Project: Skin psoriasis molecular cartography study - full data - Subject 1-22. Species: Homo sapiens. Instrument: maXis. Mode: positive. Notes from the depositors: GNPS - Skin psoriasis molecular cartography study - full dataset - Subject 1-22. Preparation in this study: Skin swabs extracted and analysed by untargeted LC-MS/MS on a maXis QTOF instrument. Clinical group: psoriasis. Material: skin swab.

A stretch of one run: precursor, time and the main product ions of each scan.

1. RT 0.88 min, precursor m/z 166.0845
166.0853	100
120.0808	77
121.0864	5
149.0575	5
107.0469	4
131.0490	3
144.0009	2
125.0757	1
136.0365	1
93.0525	1

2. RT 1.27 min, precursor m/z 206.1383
206.1351	100
188.0711	89
188.1316	23
146.0597	22
189.0797	19
190.0809	9
170.1155	9
118.0654	8
181.9507	7
171.0650	7
159.1008	7
188.2361	3

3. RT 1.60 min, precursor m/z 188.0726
188.0693	100
163.9577	19
146.0540	17
181.9454	10
162.0530	7

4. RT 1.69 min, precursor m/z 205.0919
188.0692	100
146.0592	19
205.0947	15
189.0708	8
144.0780	4
170.0592	4
188.1435	3
160.0874	2
118.0593	2
159.0926	2
96.9588	2
190.0820	2
177.9559	2

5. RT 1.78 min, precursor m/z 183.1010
183.0984	100
159.9698	22
165.0912	20
141.9534	14
147.0785	7
177.9775	5
113.9642	5
131.9748	4
143.9935	4

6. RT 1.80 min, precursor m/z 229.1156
229.1180	100
183.1140	78
118.0892	50
155.1066	19
89.0586	16
184.1136	15
84.0410	10
194.9409	9

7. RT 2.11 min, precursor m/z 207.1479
207.1465	100
202.9836	14
138.1266	13
197.0066	13
143.9946	11
167.0060	8

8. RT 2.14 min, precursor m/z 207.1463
207.1493	100
126.1009	15
202.9782	13
143.9953	11
181.0017	10
166.1233	9

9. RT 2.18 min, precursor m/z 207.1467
207.1470	100
166.0930	10
136.0758	5

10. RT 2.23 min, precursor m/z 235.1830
86.0963	100
190.1529	28
173.0143	25
217.0976	21

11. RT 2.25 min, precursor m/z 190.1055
144.1033	100
190.1076	54
167.9758	13
145.1044	11
162.0044	10
172.0962	7
147.9382	4

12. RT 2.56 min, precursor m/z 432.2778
432.2738	100
415.2508	66
416.2549	29
243.0423	19
328.8904	16
159.0079	15
283.1186	14
415.0994	13
133.0897	12
177.1095	11
430.2497	10
417.2526	10
265.1691	8
331.9778	6

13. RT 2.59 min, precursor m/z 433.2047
433.2053	100
415.2540	31
416.2622	8
267.1674	7
229.1299	6
320.0811	6
417.2621	5
89.0596	5
263.1356	5
414.2117	4
95.0836	4
232.0955	4
330.1774	4
398.2522	3
293.0002	3
373.1899	3
371.2244	2
331.0303	2

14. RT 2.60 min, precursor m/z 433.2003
415.2526	100
133.0872	57
416.2514	28
327.1990	22
89.0585	19
261.0180	15
177.1140	14
265.1646	14
328.2033	14
343.1328	14
404.9187	12
416.9006	9

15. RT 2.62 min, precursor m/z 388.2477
371.2312	100
207.1416	19
221.1307	13
177.1152	12
258.1525	11
133.0885	10
86.0947	10
360.9619	10
226.1571	9
89.0627	8
149.1024	8
189.1233	7
327.2016	6
341.0996	6
225.1541	5
324.7139	5
202.8593	4
372.2202	4

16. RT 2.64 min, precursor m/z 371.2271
371.2228	100
133.0844	51
177.1097	35
89.0582	31
221.1388	23
283.1702	23
327.1915	20
120.0794	15
195.1203	14
341.1084	9
289.0063	7
241.0303	6
281.1023	6
310.7548	5
369.1873	5

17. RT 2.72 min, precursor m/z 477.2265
477.2289	100
459.2800	12
177.1143	4
133.0851	3
415.2476	3
460.2785	3
192.1093	2
240.1485	2
265.1064	2
133.0459	2
327.2149	2
283.1695	2
235.0449	1
245.1202	1
279.0847	1
341.2289	1
373.0255	1
458.2531	1

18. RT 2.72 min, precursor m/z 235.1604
86.0959	100
87.0990	7
85.9957	4

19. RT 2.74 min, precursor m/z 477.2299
459.2907	100
89.0616	78
133.0854	37
415.2661	27
133.0595	25
298.9020	25
177.1136	23
444.1638	23
149.0583	22
150.0810	22
284.0573	20
461.2772	20
115.0409	20
441.0723	19
191.1087	18
341.1115	17
413.0852	17
407.0403	16

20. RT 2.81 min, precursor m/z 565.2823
565.2838	100
150.0629	12
188.9843	10
545.3246	9
389.0763	8
377.0464	7
285.1055	7
562.1851	6
367.0758	5
379.0325	4
215.0190	4
559.3746	3

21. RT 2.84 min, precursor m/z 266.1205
249.0999	100
203.0896	74
185.0429	70
157.0490	56
203.0525	45
186.0465	42
250.0982	30
129.0160	25
249.1502	22
139.0025	20
181.0544	19
175.0582	17
202.9824	15
176.0234	14
176.0673	12
204.0609	12
158.0468	12
207.0684	12

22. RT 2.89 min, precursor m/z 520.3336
520.3270	100
503.3062	85
271.0797	70
177.1107	26
504.3050	20
133.0857	19
221.1377	15
175.0959	14
272.0784	14
89.0579	10
480.4816	9
349.1047	6
505.3324	6
252.0553	5
503.2231	5
178.1164	5
245.0924	4
454.9333	4

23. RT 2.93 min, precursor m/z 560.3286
560.3250	100
543.2950	75
544.3079	26
155.0710	18
133.0842	14
181.0480	11
89.0593	8
111.0469	8
266.1712	8
247.0287	7
339.0416	7
261.1218	7
221.0346	6
261.1382	6
503.2985	6
367.1425	6
441.0397	5
177.1147	5

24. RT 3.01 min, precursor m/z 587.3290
587.3266	100
585.2856	18
332.2001	11
476.0234	11
364.4450	10
221.1416	10
133.0877	10
569.2907	10
257.1299	9
437.2473	9
305.1685	9
99.0471	9
467.1054	9
195.1242	8
112.0448	8
329.1462	8
349.1815	8
414.2840	7

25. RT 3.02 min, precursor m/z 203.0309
203.0333	100
167.1059	28
185.1162	18

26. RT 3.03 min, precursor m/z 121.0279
121.0279	100
120.0947	23
121.2166	4

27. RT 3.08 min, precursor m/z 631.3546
631.3539	100
177.1157	16
199.0970	11
349.1804	10
411.2164	9
482.2668	9
99.0448	9
111.0400	8
288.1479	7
393.2058	7
435.1257	7
305.1633	7
331.1782	6
287.1472	6
89.0628	6
133.0817	6
394.2023	6
629.3235	6

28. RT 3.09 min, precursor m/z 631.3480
631.3523	100
133.0839	28
629.3000	23
393.2181	15
221.1430	14
587.3057	14
327.1975	13
131.0580	12
155.0671	12
137.0639	12
283.1789	12
543.3029	12
287.1494	12
177.1135	11
143.0710	11
198.0713	10
341.1454	10
255.1276	9

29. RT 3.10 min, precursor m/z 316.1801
133.0836	100
89.0586	60
233.0835	59
268.7195	50
237.0379	40
199.0990	32
283.1662	31
225.0751	30
99.0412	30
231.0102	29
314.1307	27
305.1561	26
155.0667	25
279.1472	24
173.0567	22
235.9769	22
221.1391	21
233.0641	21

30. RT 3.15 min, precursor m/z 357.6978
349.1889	100
233.0729	55
182.0753	47
350.1881	47
89.0589	38
189.0448	34
133.0877	34
187.0286	28
303.1455	28
197.1059	26
274.1463	25
355.0896	25
195.1240	24
87.0404	23
221.1386	23
295.0417	23
306.1525	23
175.1094	23
